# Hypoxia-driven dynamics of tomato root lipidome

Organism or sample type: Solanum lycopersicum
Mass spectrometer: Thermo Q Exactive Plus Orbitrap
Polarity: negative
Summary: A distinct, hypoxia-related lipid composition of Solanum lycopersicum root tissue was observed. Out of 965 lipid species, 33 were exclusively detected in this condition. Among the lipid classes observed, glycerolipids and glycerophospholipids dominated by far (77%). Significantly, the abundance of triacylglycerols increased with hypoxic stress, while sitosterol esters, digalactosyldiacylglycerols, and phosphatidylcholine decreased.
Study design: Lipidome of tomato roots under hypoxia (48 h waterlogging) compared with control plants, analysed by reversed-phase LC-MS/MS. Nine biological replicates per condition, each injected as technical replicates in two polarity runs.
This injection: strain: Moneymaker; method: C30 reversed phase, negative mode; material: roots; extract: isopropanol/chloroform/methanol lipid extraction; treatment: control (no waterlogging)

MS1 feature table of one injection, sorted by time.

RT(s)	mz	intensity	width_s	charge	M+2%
687	933.5046	3.0e5	6	1	27
687	112.9794	6.9e4	4	-	-
687	836.5160	5.2e4	6	1	-
690	789.5155	1.7e5	7	1	-
691	112.9448	1.2e5	26	-	-
691	112.9875	9.7e4	18	-	-
693	112.9977	5.8e4	12	-	-
695	258.9008	3.3e5	11	-	-
695	113.0230	2.2e5	19	-	-
695	782.4983	2.1e5	9	1	-
695	226.9782	1.5e5	11	-	-
695	112.9806	1.4e5	26	-	-
695	114.9885	1.2e5	15	-	-
695	739.4561	9.6e4	16	1	-
695	101.9400	8.8e4	18	-	-
695	160.9345	7.8e4	12	-	-
695	180.9727	7.2e4	13	-	-
695	213.9103	5.8e4	19	-	-
696	113.9249	5.0e5	16	-	-
696	142.9278	2.8e5	37	-	-
696	791.5317	2.8e5	15	1	-
696	200.8583	2.1e5	9	-	-
696	112.9801	1.7e5	16	-	-
696	710.4770	1.4e5	19	-	-
696	597.1890	1.3e5	11	1	-
696	342.8551	1.3e5	8	-	-
696	159.8929	1.1e5	12	-	-
696	341.8575	1.0e5	11	-	-
696	303.8985	1.0e5	11	-	-
696	115.9151	7.8e4	19	-	-
696	259.9007	7.7e4	10	-	-
696	115.9596	7.5e4	16	-	-
696	199.8504	7.5e4	14	-	-
696	407.1689	7.4e4	12	-	-
696	765.4724	6.9e4	11	1	-
696	551.1990	6.5e4	12	-	-
696	655.4349	6.5e4	16	-	-
696	164.8945	6.2e4	14	-	-
696	159.0391	6.0e4	19	-	-
696	158.9812	5.9e4	13	-	-
696	336.8560	5.8e4	12	-	-
698	819.5004	4.4e5	10	1	11
698	812.5455	3.1e5	15	1	-
698	765.5166	1.8e5	11	1	-
698	643.1787	1.4e5	12	1	19
698	112.9464	1.0e5	10	-	-
698	437.2058	9.8e4	12	-	-
698	112.9977	6.4e4	17	-	-
699	740.5255	8.9e4	14	1	-
699	714.5091	5.2e4	16	-	-
701	134.8934	3.1e5	15	-	-
701	340.2364	2.3e5	52	-	-
701	699.4807	2.1e5	15	-	-
701	157.9000	7.5e4	14	-	-
704	371.2241	6.7e4	90	-	-
706	369.3375	3.6e5	13	1	-
706	383.2594	2.4e5	53	-	-
706	736.5479	7.4e4	14	-	-
706	814.5525	5.2e4	16	-	-
707	698.4771	4.6e5	15	-	-
707	885.4221	1.0e5	15	-	-
707	836.4176	7.5e4	14	1	-
707	700.4838	6.5e4	15	-	-
707	884.4229	5.2e4	19	-	-
712	384.2628	7.5e4	50	-	-
712	886.4231	6.0e4	21	-	-
713	731.4875	1.9e5	30	1	11
713	843.4122	7.4e4	16	1	-
713	158.9676	6.0e4	25	-	-
716	740.4872	3.5e5	11	1	14
716	829.5132	1.5e5	11	1	14
716	113.0231	1.5e5	7	-	-
718	158.9812	9.6e4	33	-	-
720	101.9323	3.8e5	18	-	-
720	714.5420	1.3e5	17	-	-
720	112.9977	6.9e4	13	-	-
720	660.4616	5.6e4	10	-	-
721	780.5187	3.5e5	11	1	12
721	117.9177	3.4e5	15	-	-
721	115.9150	8.3e4	27	-	-
722	838.5611	5.5e5	13	1	14
722	160.9783	1.8e5	34	-	-
722	113.0231	1.4e5	6	-	-
722	754.5022	1.0e5	13	1	-
722	159.0383	7.9e4	23	-	-
724	427.3430	6.7e4	11	-	-
724	158.9802	6.3e4	31	-	-
726	775.5329	4.7e5	21	1	11
726	858.4679	1.9e5	17	1	39
726	812.4617	5.7e4	14	-	-
726	757.8625	5.3e4	15	1	-
727	748.5141	4.2e5	16	1	38
727	146.9224	2.4e5	13	-	-
727	870.5257	1.7e5	16	1	-
727	815.4604	8.4e4	16	1	-
728	158.9676	1.1e5	24	-	-
728	158.9093	8.3e4	36	-	-
730	159.9778	5.0e5	36	-	-
730	160.9728	4.8e5	34	1	-
730	118.9351	1.2e5	34	-	-
730	102.9305	1.1e5	32	-	-
730	145.9257	9.8e4	33	-	-
730	158.9107	7.8e4	12	-	-
730	115.8796	7.0e4	12	-	-
730	483.1957	6.6e4	19	1	-
730	144.9587	6.3e4	25	-	-
730	807.5037	5.2e4	9	1	-
731	101.9323	4.3e5	19	-	-
731	112.9800	1.5e5	11	-	-
731	113.0230	1.4e5	6	-	-
731	158.9689	8.2e4	23	-	-
733	724.4929	4.7e5	10	1	11
733	145.0495	3.9e5	79	-	-
733	130.9278	2.3e5	31	-	-
733	597.1890	1.9e5	19	1	13
733	112.9803	1.8e5	18	-	-
733	134.9206	1.3e5	35	-	-
733	115.9160	8.1e4	16	-	-
735	118.9229	5.5e5	18	-	-
735	142.9279	4.3e5	25	-	-
735	117.9178	3.8e5	20	-	-
735	113.0238	1.8e5	13	-	-
735	131.9144	1.6e5	35	1	-
735	644.1808	1.0e5	18	1	-
735	101.9227	8.4e4	34	-	-
735	206.8827	8.1e4	16	-	-
735	115.9607	7.7e4	17	-	-
735	159.0408	7.4e4	23	-	-
735	583.1366	7.3e4	16	-	-
735	204.8820	6.4e4	16	-	-
735	343.8528	6.3e4	18	-	-
735	135.8936	5.3e4	48	-	-
735	157.9000	5.2e4	18	-	-
736	189.9204	5.1e5	34	-	-
736	138.0185	2.0e5	55	-	-
736	770.4982	1.9e5	13	1	-
736	303.8986	1.8e5	15	1	-
736	173.9254	1.8e5	19	-	-
736	156.8939	1.1e5	20	-	-
736	795.5282	9.6e4	14	-	-
736	160.9345	9.2e4	15	-	-
736	112.9978	7.8e4	41	-	-
736	333.8560	6.4e4	15	-	-
736	203.8832	6.1e4	16	-	-
736	160.9901	5.6e4	35	-	-
738	133.9224	5.1e5	34	1	-
738	226.9782	2.4e5	15	-	-
738	112.9804	1.7e5	13	-	-
738	796.5119	1.7e5	10	1	-
738	754.5397	1.0e5	10	1	-
738	261.9143	8.0e4	13	-	-
738	256.9063	7.1e4	15	-	-
738	119.9230	6.6e4	18	-	-
738	144.9163	5.9e4	20	-	-
739	698.4771	4.5e5	27	1	-
739	114.9327	4.1e5	35	-	-
739	134.8934	3.7e5	20	-	-
739	199.8505	1.9e5	15	-	-
739	112.9454	1.5e5	19	-	-
739	159.8929	1.3e5	18	-	-
739	551.1989	1.1e5	17	-	-
739	213.9103	1.1e5	15	-	-
739	160.8917	1.1e5	19	-	-
739	101.9400	1.1e5	27	-	-
739	437.2059	1.1e5	20	-	-
739	201.8585	8.4e4	11	-	-
739	779.4986	7.7e4	11	1	-
739	334.8551	7.6e4	13	-	-
739	161.8931	7.5e4	19	-	-
739	112.9896	6.1e4	20	-	-
739	335.8561	5.8e4	11	-	-
739	332.8267	5.4e4	11	-	-
741	200.8583	3.6e5	15	-	-
741	145.9301	3.3e5	20	-	-
741	216.8792	1.7e5	21	-	-
741	342.8551	1.6e5	15	-	-
741	259.9008	1.4e5	15	-	-
741	336.8557	1.3e5	13	-	-
741	206.9722	1.1e5	20	-	-
741	128.9273	8.5e4	33	-	-
741	210.9160	6.4e4	15	-	-
741	340.8597	5.4e4	20	-	-
741	200.8507	5.4e4	11	-	-
743	693.4745	2.2e5	11	1	-
743	130.9277	2.0e5	6	-	-
743	575.4354	1.9e5	13	1	-
743	162.8925	1.8e5	19	1	-
743	643.1787	1.6e5	18	-	-
743	160.9174	1.4e5	33	-	-
743	112.9875	1.2e5	16	-	-
743	136.8904	1.2e5	53	-	-
743	341.8575	1.2e5	17	-	-
743	180.9726	1.0e5	17	-	-
743	115.9236	9.7e4	35	-	-
743	188.8870	9.7e4	20	-	-
743	187.8881	9.1e4	19	-	-
743	162.0187	9.1e4	260	-	-
743	146.9266	8.5e4	33	-	-
743	158.9818	8.3e4	9	-	-
743	755.4875	7.5e4	17	-	-
